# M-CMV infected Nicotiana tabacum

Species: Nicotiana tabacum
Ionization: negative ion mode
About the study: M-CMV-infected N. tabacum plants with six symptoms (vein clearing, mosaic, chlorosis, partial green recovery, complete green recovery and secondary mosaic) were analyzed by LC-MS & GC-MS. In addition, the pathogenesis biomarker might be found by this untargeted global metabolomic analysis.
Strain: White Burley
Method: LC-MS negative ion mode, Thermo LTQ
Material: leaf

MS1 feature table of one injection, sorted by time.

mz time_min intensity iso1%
337.5 5.84 3.0e3 -
734.7 5.84 2.6e3 -
943.1 5.84 2.5e3 -
623.8 5.84 1.9e3 -
864.9 5.84 1.9e3 -
613.1 5.84 1.8e3 -
491.4 5.84 1.5e3 -
899.5 5.84 1.3e3 -
456.3 5.84 8.8e2 -
384.4 5.85 6.1e3 -
394.3 5.85 6.0e3 -
415.2 5.85 5.4e3 -
397.4 5.85 5.2e3 -
673.4 5.85 4.0e3 -
877.0 5.85 3.1e3 -
729.9 5.85 2.6e3 -
681.1 5.85 2.6e3 -
806.0 5.85 2.6e3 -
411.4 5.85 2.5e3 -
730.9 5.85 2.4e3 -
267.3 5.85 2.4e3 -
221.2 5.85 2.4e3 -
953.1 5.85 2.2e3 -
735.9 5.85 2.1e3 -
441.3 5.85 1.6e3 -
307.3 5.85 1.5e3 -
960.8 5.85 1.1e3 -
690.3 5.85 5.7e3 -
917.9 5.85 5.4e3 -
670.6 5.85 5.4e3 -
701.8 5.85 4.8e3 -
782.7 5.85 3.7e3 -
553.6 5.85 2.1e3 -
370.5 5.85 2.0e3 -
609.5 5.85 2.0e3 -
427.0 5.85 1.9e3 -
607.7 5.85 1.8e3 -
982.6 5.85 1.0e3 -
671.0 5.86 5.6e3 -
416.2 5.86 3.3e3 -
